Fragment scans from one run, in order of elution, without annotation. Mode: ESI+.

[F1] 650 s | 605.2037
[605.203,100%]
[529.187,50%]
[500.183,35%]
[501.190,28%]
[473.200,8%]
[522.188,5%]
[486.168,4%]
[545.180,4%]
[471.182,4%]
[531.166,3%]
[472.189,3%]
[499.175,3%]
[142.938,3%]
[587.180,2%]
[269.303,2%]
[366.376,2%]

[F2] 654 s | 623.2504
[623.250,100%]
[546.227,24%]
[561.247,21%]
[579.234,21%]
[550.219,17%]
[545.218,11%]
[518.231,11%]
[577.170,6%]
[533.253,5%]
[563.246,3%]
[564.167,3%]
[573.241,3%]
[517.258,2%]
[559.229,2%]
[474.242,2%]
[594.029,2%]
[499.200,2%]
[527.078,1%]

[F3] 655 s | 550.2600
[550.257,100%]
[532.248,31%]
[503.206,8%]
[533.257,8%]
[535.233,7%]
[477.221,7%]
[517.225,5%]
[505.259,5%]
[522.260,4%]
[504.251,4%]
[475.214,2%]
[298.348,2%]
[491.249,2%]
[489.237,2%]
[488.186,2%]
[463.254,2%]
[494.237,1%]
[521.219,1%]

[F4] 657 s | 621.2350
[515.236,100%]
[514.230,18%]
[544.210,17%]
[513.227,13%]
[516.216,10%]
[577.276,7%]
[548.208,7%]
[486.198,5%]
[559.234,4%]
[457.202,3%]

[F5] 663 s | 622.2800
[622.281,100%]
[560.243,85%]
[577.281,26%]
[487.212,25%]
[486.246,22%]
[516.252,20%]
[491.245,18%]
[563.266,17%]
[519.280,15%]
[531.237,13%]
[591.261,13%]
[489.231,12%]
[578.288,10%]
[506.270,8%]
[490.239,8%]
[559.236,5%]
[549.251,4%]
[445.242,3%]

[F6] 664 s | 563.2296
[563.228,100%]
[517.224,96%]
[535.233,72%]
[490.199,19%]
[463.251,17%]
[489.234,14%]
[491.247,9%]
[518.228,8%]
[462.206,5%]
[474.205,5%]

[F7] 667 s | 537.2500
[282.279,100%]
[537.250,92%]
[281.295,32%]
[299.306,21%]
[509.255,9%]

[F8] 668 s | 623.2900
[536.242,100%]
[561.250,96%]
[491.206,56%]
[477.228,28%]
[563.254,14%]
[533.258,13%]
[579.262,13%]
[519.239,12%]
[517.256,12%]
[501.224,11%]
[502.232,10%]
[573.242,9%]
[492.249,7%]
[551.262,4%]
[487.246,4%]
[591.263,3%]

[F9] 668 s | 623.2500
[561.250,100%]
[536.241,54%]
[491.207,30%]
[519.240,21%]
[477.229,21%]
[517.262,12%]
[563.259,12%]
[475.213,9%]
[501.227,9%]
[463.214,8%]
[505.221,4%]
[464.223,4%]
[487.251,4%]
[502.237,3%]
[551.265,3%]
[573.249,3%]

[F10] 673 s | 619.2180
[619.220,100%]
[472.226,86%]
[532.211,78%]
[497.198,30%]
[488.220,28%]
[487.213,25%]
[471.219,23%]
[498.205,20%]
[457.201,15%]
[443.224,14%]
[515.208,14%]
[559.197,12%]
[499.213,5%]
[470.211,4%]
[486.206,4%]
[473.198,4%]
[444.231,4%]
[483.182,4%]

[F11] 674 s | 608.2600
[608.260,100%]
[503.244,40%]
[549.249,32%]
[548.239,23%]
[590.248,23%]
[475.208,19%]
[530.225,14%]
[502.232,14%]
[521.260,11%]
[488.217,9%]
[476.215,9%]
[484.221,8%]
[536.240,8%]
[477.220,6%]
[486.239,4%]
[452.221,4%]
[514.233,3%]
[492.255,3%]

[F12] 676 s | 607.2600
[607.256,100%]
[547.232,18%]
[548.243,16%]
[575.233,6%]
[554.945,4%]
[589.246,3%]
[106.130,3%]
[111.127,3%]
[77.065,2%]

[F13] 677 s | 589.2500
[589.246,100%]
[529.228,12%]
[485.236,10%]
[531.297,2%]
[569.948,2%]
[427.434,2%]

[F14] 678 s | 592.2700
[592.268,100%]
[459.218,40%]
[533.255,30%]
[460.225,11%]
[519.239,8%]
[532.245,6%]
[461.233,5%]
[577.247,4%]
[504.250,4%]
[492.251,3%]
[491.245,3%]
[560.242,3%]
[520.246,2%]
[517.223,2%]
[433.239,2%]
[487.257,2%]
[505.224,2%]
[473.234,1%]

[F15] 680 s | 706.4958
[495.267,100%]
[439.203,69%]
[607.392,56%]
[551.329,49%]
[383.141,42%]
[663.454,33%]
[327.078,18%]

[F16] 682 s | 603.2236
[603.224,100%]
[527.208,46%]
[498.204,36%]
[499.211,20%]
[543.203,6%]
[548.205,6%]
[482.218,5%]
[400.239,5%]
[233.172,5%]
[514.777,4%]
[81.952,4%]

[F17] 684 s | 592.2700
[592.268,100%]
[459.218,45%]
[533.255,35%]
[460.226,12%]
[519.239,9%]
[461.233,7%]
[532.246,5%]
[577.244,4%]
[491.244,4%]
[560.242,3%]
[492.252,3%]
[517.222,3%]
[433.240,3%]
[505.214,2%]
[473.236,2%]
[520.244,2%]
[487.252,2%]

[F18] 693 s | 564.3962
[119.086,100%]
[249.164,91%]
[157.101,83%]
[121.101,69%]
[143.086,66%]
[145.101,66%]
[105.070,61%]
[107.085,57%]
[183.117,56%]
[171.118,55%]
[267.174,54%]
[207.117,53%]
[131.086,53%]
[263.181,52%]
[273.163,51%]
[169.102,50%]
[195.117,49%]
[209.133,49%]

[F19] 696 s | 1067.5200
[533.255,100%]
[535.271,87%]
[534.261,11%]

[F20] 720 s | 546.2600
[503.244,100%]
[475.213,66%]
[490.237,32%]
[489.230,9%]
[518.267,5%]
[546.267,4%]

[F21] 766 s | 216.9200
[80.948,100%]
[90.977,28%]
[107.967,4%]

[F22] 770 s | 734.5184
[734.517,100%]
[558.487,42%]
[226.952,24%]
[158.964,16%]
[90.977,9%]
[362.926,3%]
[722.004,2%]
[323.838,2%]
[587.992,2%]

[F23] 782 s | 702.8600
[226.952,100%]
[158.964,50%]
[90.977,41%]
[362.927,16%]
[294.939,4%]
[430.914,4%]

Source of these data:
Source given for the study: environmental samples
Acquired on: Q Exactive
Preparation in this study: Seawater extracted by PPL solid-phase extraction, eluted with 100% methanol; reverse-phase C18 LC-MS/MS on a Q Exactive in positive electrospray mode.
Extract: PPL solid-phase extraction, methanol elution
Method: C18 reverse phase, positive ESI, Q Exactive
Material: seawater dissolved organic matter
Data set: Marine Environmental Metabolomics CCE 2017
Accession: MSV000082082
